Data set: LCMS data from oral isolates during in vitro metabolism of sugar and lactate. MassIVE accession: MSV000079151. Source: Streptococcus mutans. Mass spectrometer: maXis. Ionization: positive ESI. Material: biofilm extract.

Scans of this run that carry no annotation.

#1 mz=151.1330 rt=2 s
88.0152 55
104.0075 83
110.0081 94
110.0290 70
112.9541 56
113.9653 55
114.9639 57
115.0599 58
119.0692 46
120.0844 173
121.0886 70
122.0937 74
130.9709 50
132.0041 202
134.0972 322
134.9398 63
135.0426 59
135.1029 999
135.1328 83
136.1068 188
137.1717 56
148.9814 37
151.1323 277

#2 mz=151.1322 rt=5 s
93.0689 31
105.9998 24
106.0695 26
107.0712 29
112.9561 20
115.0534 26
117.0688 26
118.0679 36
118.9171 20
119.0721 22
120.0795 146
122.0233 30
128.0244 24
128.9854 22
133.0103 36
133.0861 24
134.0965 291
135.0193 25
135.1042 999
136.1074 107
137.0340 22
148.1128 22
149.1184 25
151.1302 204

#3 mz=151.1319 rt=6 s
91.0563 22
93.0689 25
105.0716 22
106.0631 42
109.9767 20
120.0374 26
120.0798 72
122.0958 23
132.0039 41
134.0967 301
135.1046 999
136.1055 165
137.1086 25
149.1190 60
151.1311 161

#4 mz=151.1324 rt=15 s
91.0505 23
94.0834 20
105.9670 24
106.0626 21
107.0727 21
109.0831 21
120.0807 139
121.0819 37
122.0973 61
128.9877 22
131.9999 22
134.0962 292
134.9545 21
135.1041 999
135.1427 20
136.1075 96
138.0962 27
141.0254 23
146.9982 23
148.1127 23
149.1135 22
151.1298 347

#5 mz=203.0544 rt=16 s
98.9753 95
100.0772 142
111.0226 101
114.9466 93
124.9601 87
128.9506 189
131.0049 128
135.9296 132
137.9394 103
144.0000 107
144.9760 113
152.9537 140
156.9430 80
156.9630 128
157.9819 82
158.9740 74
160.9802 101
162.9787 86
163.0524 74
173.9792 74
176.9687 76
177.0190 109
182.0293 119
183.9542 84
184.9624 103
189.1295 97
191.0392 99
203.0518 999

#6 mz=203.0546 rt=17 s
49.0638 109
86.9558 123
101.9473 107
113.0279 130
128.0198 100
130.9997 112
132.0250 112
138.9697 102
142.0862 109
142.9629 103
145.0478 118
147.0320 109
156.0302 141
156.0492 154
156.2033 107
158.0819 100
160.1077 98
161.0282 118
164.0271 116
170.0327 111
170.9786 109
175.1308 109
179.9729 114
183.0241 109
186.0737 114
193.0295 138
201.0814 130
203.0511 999

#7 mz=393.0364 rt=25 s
128.9897 155
138.9672 160
144.9782 116
149.0222 121
156.9791 654
160.0269 162
174.9931 195
194.0241 188
199.0039 123
212.0236 162
215.1064 118
220.9010 125
220.9512 141
231.0495 232
233.0278 151
263.0021 153
273.9978 132
275.0057 999
293.0181 533
294.0248 127
303.0090 141
305.9539 125
309.1334 137
311.1653 139
349.0039 123
350.9625 134
369.9934 169
391.0878 118

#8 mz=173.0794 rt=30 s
97.9660 49
108.9105 63
110.9638 73
112.9546 154
127.0151 93
127.0488 75
128.9491 95
130.9501 148
131.0002 124
131.9472 130
132.0044 152
132.9596 118
133.0032 103
146.9957 87
150.0151 142
152.9471 61
156.9778 136
171.1503 89
173.0769 999

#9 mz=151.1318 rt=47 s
90.9783 56
95.0801 43
104.0093 57
108.0834 42
109.0331 58
110.0078 47
110.0642 40
110.9733 56
115.0618 88
116.9308 50
119.0711 56
120.0810 90
122.0692 41
122.0947 50
128.9875 42
134.0960 513
135.1043 999
135.8923 25
136.1068 171
136.1314 64
136.9663 21
137.1503 25
139.0987 47
151.1282 302

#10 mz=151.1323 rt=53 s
92.0502 65
100.9571 61
104.0479 63
107.0720 62
116.9287 53
119.0733 48
120.0805 178
122.0956 69
123.0122 57
127.0062 46
128.9853 55
131.0435 45
132.0008 68
133.0101 65
134.0967 456
135.0631 52
135.1038 999
136.1075 203
144.1026 44
148.9956 48
151.1298 304

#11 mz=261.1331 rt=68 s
107.9676 113
119.0494 71
127.8894 97
130.0294 89
136.0763 117
141.9391 128
146.0634 102
152.9496 89
161.9613 72
174.9832 147
176.9553 85
180.9380 84
181.1629 80
192.0221 84
194.9067 104
196.9682 100
200.9233 84
203.8594 72
206.9197 82
214.9373 91
216.1791 82
216.9289 85
222.0473 78
223.0419 76
228.1413 123
259.1147 89
259.2941 91
261.1304 999

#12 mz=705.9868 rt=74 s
206.9655 103
227.0364 80
263.9680 154
318.9340 112
378.9590 112
398.9115 137
410.8607 144
435.9778 72
477.9960 91
485.1015 70
497.8387 68
508.9883 85
546.5182 120
561.9936 55
582.0125 146
602.0193 154
603.0070 78
617.2134 59
622.0159 190
623.9410 93
633.1115 78
637.9731 65
644.0046 999
645.0131 243
646.0363 99
649.8712 59
685.9641 80
705.9822 241

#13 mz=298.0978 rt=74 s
97.0973 101
103.0757 111
117.0384 99
119.0341 136
135.0630 95
136.0623 999
137.0609 187
144.0834 101
154.1332 90
158.9287 84
163.0370 101
164.0891 113
178.1592 97
225.9940 113
229.0740 103
237.0737 132
246.9120 90
247.2380 90
251.0824 97
257.2487 214
258.2503 103
267.0488 105
267.8559 78
274.9112 93
275.2710 92
280.0696 76
296.1275 113
298.0943 93

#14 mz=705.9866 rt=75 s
192.0747 105
269.2256 86
269.9642 72
398.9552 58
411.9022 82
413.9444 80
430.8568 88
448.8410 95
451.9962 88
453.4486 101
520.0073 72
535.2388 97
535.9296 58
538.0095 66
582.0190 142
583.0932 55
602.0241 58
622.0225 144
644.0059 999
644.0967 82
644.8733 93
645.0053 240
646.0366 68
651.8766 58
670.9829 90
671.9886 82
685.9589 78
686.5115 95

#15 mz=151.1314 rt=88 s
104.0052 70
105.0694 81
107.0740 110
108.0751 103
108.9521 81
117.9618 155
118.8714 87
120.0785 252
122.0627 118
128.9853 97
132.0022 79
134.0965 486
135.1025 999
136.1062 358
148.1199 155
149.0660 106
151.1331 101

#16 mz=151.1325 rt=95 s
104.0113 40
105.0674 80
120.0809 89
121.1037 108
122.1006 67
132.0007 122
134.0951 389
135.0006 107
135.1048 999
136.1052 199
151.1299 307

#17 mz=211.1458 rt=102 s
98.0665 153
114.0925 84
125.9843 127
127.9995 82
130.9319 118
131.0048 90
138.1077 74
139.1293 92
164.9638 84
171.1113 114
171.9859 106
177.0454 84
180.0797 67
183.1502 125
185.1383 84
186.1090 100
186.9636 159
192.8838 78
194.1130 92
208.9056 96
211.1434 999

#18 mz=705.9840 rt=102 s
324.2304 84
369.9364 115
388.9108 82
419.2905 78
441.0123 90
495.9092 105
497.0489 121
500.0216 107
517.1162 92
520.4615 144
523.3622 117
535.8609 119
541.6165 132
545.2631 86
549.9482 115
561.5930 98
572.0357 130
582.0080 84
598.8849 90
602.0156 86
603.5157 132
617.8369 86
622.0232 96
644.0078 999
644.9141 84
645.0240 130
646.0117 105
686.0115 77

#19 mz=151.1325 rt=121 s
61.9242 55
91.0504 115
105.0327 97
112.0040 113
116.9330 51
119.0732 89
120.0830 127
121.0905 77
122.0846 101
128.9898 57
132.0061 97
132.9986 81
134.0981 297
134.9382 81
134.9890 69
135.1031 999
135.9271 97
136.1078 105
136.9197 51

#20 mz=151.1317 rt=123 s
106.0079 46
107.0741 60
110.0120 54
110.9702 43
120.0803 181
124.1139 33
128.9808 63
129.0193 56
131.9999 45
133.0974 48
134.0957 261
135.1035 999
136.1076 74
148.1078 36
151.1311 124

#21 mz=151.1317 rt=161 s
88.0169 69
104.0175 51
110.9786 71
117.0558 52
120.0802 94
121.0841 51
128.9809 57
132.0114 70
132.9987 52
134.0975 256
135.1023 999
136.1067 164
136.9780 33
137.1066 104
151.1323 140

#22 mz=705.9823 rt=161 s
184.9435 100
326.8339 120
349.9161 162
354.8860 80
366.9569 145
388.9385 151
390.0068 96
415.8989 91
415.9720 80
431.3449 109
435.2888 98
478.9194 160
495.0766 116
519.9943 96
562.0084 89
576.4140 158
577.2887 82
582.0205 113
602.0132 154
623.0572 105
626.1708 120
644.0093 999
645.0159 189
645.9915 98
657.9586 96
658.8522 134
675.4039 93
705.9731 347

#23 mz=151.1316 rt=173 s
107.0885 88
111.0122 69
111.0394 72
119.0712 76
120.0803 163
121.0819 71
132.0023 76
133.0079 92
134.0966 458
135.1041 999
136.1063 68
137.1125 91
137.1575 60
145.0192 85
146.9911 49
148.1176 79
149.1172 83
151.1308 278

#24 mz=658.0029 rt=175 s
264.9425 811
341.2258 739
344.1215 521
406.8893 709
415.8826 637
428.4316 869
430.9894 680
439.9683 652
453.4406 898
472.9236 767
479.0152 869
500.4091 565
534.6685 666
552.9908 637
580.4824 637
580.8757 739
581.0244 984
582.4356 724
591.5970 912
593.1083 927
595.7138 999
602.0452 680
622.0590 883
623.0123 565
631.8908 652
637.2401 536
638.0039 898
641.4973 898

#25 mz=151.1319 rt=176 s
94.0641 53
107.0720 71
108.0917 84
110.0058 37
110.9764 67
120.0802 98
121.0818 66
122.0957 60
132.0047 69
132.9390 31
134.0955 429
134.9405 73
135.1033 999
136.1047 78
139.9945 61
142.9629 59
148.1114 62
151.1330 671

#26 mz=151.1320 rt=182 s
94.0622 124
105.0716 70
107.0700 58
110.0100 65
120.0803 192
121.9902 79
122.0957 76
128.0243 94
128.9832 76
130.9457 48
132.0022 38
133.0906 88
134.0992 322
134.9429 70
135.1033 999
136.1078 98
141.9961 82
148.1163 106
149.1147 121
149.1633 70
151.1300 354

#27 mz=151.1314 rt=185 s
75.9221 45
88.0187 56
105.0327 60
106.0612 57
110.0287 71
112.8946 28
112.9602 50
120.0802 71
121.0840 56
122.0935 61
132.0034 109
134.0957 260
134.9405 57
135.1031 999
135.9272 32
136.1061 229
151.1327 309

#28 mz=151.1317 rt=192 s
94.0776 96
104.0073 69
106.0735 96
108.0772 39
115.0597 81
116.8663 52
120.0795 220
122.0935 84
123.0899 73
132.0022 64
134.0955 296
135.1048 999
135.8715 52
136.1058 112
136.9361 67
137.1108 68
146.9886 125
151.1306 204

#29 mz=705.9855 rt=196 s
301.1382 96
320.9742 116
341.8732 127
343.0223 94
348.9749 143
355.0799 96
403.1045 89
446.5172 116
473.4605 114
480.9774 98
511.9026 114
515.4840 152
526.9473 92
540.0062 98
547.8410 89
548.8802 141
554.0023 121
575.5113 118
601.9995 112
602.0502 89
622.0314 161
644.0093 999
645.0107 592
646.0117 112
652.8077 116
660.8153 87
699.3736 103
705.9843 279

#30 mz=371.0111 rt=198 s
109.1018 950
123.9943 508
135.9806 540
149.1366 475
161.1318 450
162.9787 540
186.9599 418
191.9536 418
209.9829 549
216.9291 475
228.9629 598
245.9375 532
249.9330 434
269.9398 418
270.9759 467
280.0266 532
306.0866 549
310.3142 418
320.0016 516
330.9955 483
331.9493 720
332.9681 524
338.0131 459
349.0059 999
350.0018 508
350.9444 475
351.0115 426
360.0109 450

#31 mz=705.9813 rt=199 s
223.0034 115
301.0829 95
318.9876 101
348.8930 93
354.9711 84
404.9726 136
432.0477 113
432.9748 105
435.9990 132
458.1525 109
486.9139 144
507.5978 119
508.9753 109
517.5781 101
520.8704 91
527.9847 111
540.0107 99
570.9749 89
596.9822 113
619.9808 119
622.0411 87
637.0742 107
642.9599 95
644.0076 999
645.0137 227
665.9769 130
669.4379 87
685.9960 103

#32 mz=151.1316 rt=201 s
106.0612 45
110.0079 66
120.0847 141
122.0979 83
132.0068 65
133.0905 68
134.0589 68
134.0962 347
134.9406 43
135.1036 999
135.1603 76
136.1097 101
136.9710 58
139.0824 57
144.0047 54
151.1308 471

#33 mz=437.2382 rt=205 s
157.0802 119
184.9462 90
187.0143 126
188.0336 115
232.9187 95
237.9542 119
244.9460 92
288.9857 79
290.8835 77
294.7027 88
310.1634 97
310.9876 108
314.9943 130
323.9869 117
332.9353 85
341.0788 70
349.0901 108
352.1944 155
356.4124 144
358.9756 133
371.1969 72
376.9707 103
378.4095 124
426.9828 88
433.6791 106
434.8860 146
435.3842 79
437.2327 999

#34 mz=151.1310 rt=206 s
92.0540 79
93.0746 49
105.0368 59
106.0612 44
108.0007 79
119.0712 53
120.0460 39
120.0781 102
121.0829 73
130.0159 48
134.0965 373
135.1040 999
136.1099 156
140.0416 52
149.0782 45
151.1281 280

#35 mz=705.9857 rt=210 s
268.9616 82
338.7856 74
383.0540 124
386.9865 59
430.4568 94
436.9431 64
439.9852 62
444.5304 72
477.4921 77
495.3691 60
536.0641 77
546.0167 74
556.4457 104
565.5006 64
574.0037 80
576.3186 94
602.0075 163
620.0308 70
622.0074 87
622.0468 70
635.2926 75
644.0098 999
645.0121 137
646.0140 65
665.9503 112
680.0047 74
702.9626 64
705.9879 149

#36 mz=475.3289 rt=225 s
109.9662 68
185.9300 82
194.9541 79
218.9062 92
252.8771 74
264.9620 65
276.8651 47
283.9601 63
284.0574 76
290.0423 49
311.9746 107
326.8951 71
327.6872 120
330.7203 53
355.0049 87
373.1974 61
384.0556 89
390.0500 124
396.0710 103
413.1234 71
422.7331 113
456.4886 47
457.0926 87
457.3096 45
473.5298 66
475.3239 999

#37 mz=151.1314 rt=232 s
93.0669 62
107.0679 37
110.9744 48
115.0490 48
119.0169 43
119.0733 43
120.0816 109
131.9977 36
134.0962 230
134.1350 49
134.9441 48
135.1041 999
136.1065 221
136.1780 30
137.1108 54
149.1220 37
151.1307 152

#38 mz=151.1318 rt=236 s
88.0169 55
91.0571 43
91.0790 54
92.0465 52
105.0675 69
110.0093 94
120.0801 55
121.1038 55
122.0936 66
132.0046 67
134.0962 438
134.1235 68
135.1041 999
135.9389 59
136.1073 115
136.9455 35
148.1131 56
148.9715 30
151.1314 266

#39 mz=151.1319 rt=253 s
90.8740 27
91.0524 49
94.0641 47
105.9547 43
106.0059 31
110.9765 35
112.0251 48
120.0797 78
121.0490 69
121.0818 36
124.0208 46
125.9990 32
128.0491 45
130.0635 43
132.0053 79
133.0010 41
134.0952 404
135.0400 23
135.1030 999
135.1251 40
136.1064 97
137.1061 50
148.1103 55
151.1290 154

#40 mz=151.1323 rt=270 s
96.0744 47
104.0114 44
106.0612 56
116.9696 39
117.0665 30
119.0711 75
120.0798 137
121.0821 37
122.0992 50
132.0013 149
133.0836 63
134.0947 534
135.1037 999
136.1072 180
137.1053 52
148.1103 69
151.1301 269

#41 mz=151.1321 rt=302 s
92.0503 38
94.0667 36
104.0098 29
105.8687 26
106.0654 40
107.0742 27
110.9766 33
112.9540 24
117.0709 29
118.0722 32
119.0713 31
120.0809 161
122.0189 40
122.0936 66
123.0145 34
128.9539 32
130.9207 31
132.0059 38
134.0959 334
134.9430 33
135.0124 41
135.0540 42
135.1041 999
136.1068 179
137.9722 42
148.1104 33
151.1298 189

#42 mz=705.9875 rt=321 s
281.0369 125
309.9640 103
320.0125 138
326.9277 130
333.0229 103
375.8553 108
399.9425 121
401.0936 151
429.8256 143
482.2225 154
503.9552 103
541.9462 127
556.1222 108
562.0184 108
581.1545 110
583.0223 119
585.0761 101
613.2458 130
618.6345 108
620.0411 114
642.1888 119
644.0138 999
644.1320 112
645.0001 347
646.0067 105
664.9766 99
665.9880 140
705.9845 116

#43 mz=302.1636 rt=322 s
131.0870 114
134.9847 97
140.0394 106
140.1431 97
158.1022 125
162.0959 93
164.9155 112
169.0094 147
173.9820 121
180.9678 166
191.1440 117
196.9295 119
221.0287 119
222.9323 132
227.9283 138
245.9565 132
247.0658 110
247.9957 145
254.0687 112
262.9188 112
275.9423 91
277.1138 125
279.0819 110
285.2228 95
298.9288 91
300.1136 91
300.2834 252
302.1611 999

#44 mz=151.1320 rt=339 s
88.9698 70
104.0459 57
106.0670 64
107.0700 71
108.0835 56
110.0038 49
120.0812 89
122.1007 65
128.9809 60
132.0023 64
134.0955 433
134.9407 50
135.0378 71
135.1039 999
136.0039 44
136.1062 134
151.1324 312

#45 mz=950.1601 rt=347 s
319.0840 72
329.1268 999
329.1734 83
330.1261 254
330.2105 91
331.1297 79
353.0094 103
453.0174 105
492.8831 99
505.9094 103
582.7581 85
590.1754 79
622.0230 79
639.1110 85
643.8996 85
644.0042 145
647.4193 145
675.9424 130
677.8790 72
726.2376 77
728.9862 95
737.6792 77
748.8780 77
794.7468 105
795.8861 89
827.7354 118
883.0948 81
945.2262 97

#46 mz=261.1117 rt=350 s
126.9414 41
131.0096 60
136.9153 80
137.0690 64
138.0284 101
138.9511 72
141.1225 54
141.9607 65
149.9959 109
160.1104 40
160.9198 92
162.0072 50
162.9331 122
176.9398 78
182.9490 71
184.9924 67
193.0030 82
194.9849 58
198.0062 68
212.0444 82
218.9595 62
221.0317 91
235.9845 75
240.8181 107
242.9724 80
251.0104 91
259.1215 67
261.1104 999

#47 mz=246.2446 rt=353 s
120.0832 71
128.9877 65
140.1501 47
145.0288 55
158.9290 74
161.9843 46
172.0735 44
188.9271 51
196.0562 47
198.1349 66
200.0923 83
202.2205 51
218.9741 47
222.1366 61
228.2408 44
230.2386 39
232.0995 32
233.0069 71
246.2421 999

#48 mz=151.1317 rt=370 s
107.0742 46
110.9724 59
118.0746 62
119.0799 70
120.0835 114
121.0776 40
122.0237 47
123.0962 53
131.0050 31
132.0046 62
132.0869 51
133.0861 45
134.0957 426
135.0054 50
135.1040 999
136.0596 38
136.1074 300
137.1086 45
137.8717 27
148.1136 55
148.1564 49
149.0589 45
151.1311 315

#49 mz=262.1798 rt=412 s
128.9178 187
137.0551 110
144.0073 131
146.8996 110
148.0185 158
152.9696 193
170.9841 92
171.0804 86
173.0252 131
178.9974 113
198.9315 232
201.0761 155
219.0862 131
219.9652 98
220.1657 190
224.9486 134
233.0709 190
243.2145 172
262.1767 999

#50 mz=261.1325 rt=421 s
147.0032 144
147.1214 101
166.8661 119
171.9900 92
173.9530 149
176.9609 80
178.9973 140
181.9597 119
181.9892 140
196.9210 89
203.9222 89
205.0406 131
215.0719 103
234.1628 76
241.1547 62
244.1868 158
245.0708 128
254.9608 82
261.1315 999

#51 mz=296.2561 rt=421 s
114.9211 97
117.0731 97
133.0631 78
138.9464 92
141.0090 83
150.9798 101
156.9631 105
166.8687 110
166.9870 60
171.0516 63
177.0059 92
177.9073 123
181.0855 103
181.1605 97
184.0542 114
213.8681 119
214.9171 76
228.9600 121
231.0275 74
239.2301 92
254.9767 94
258.2572 74
275.2484 74
282.0453 72
283.9670 117
286.0737 58
294.1001 88
296.2565 999
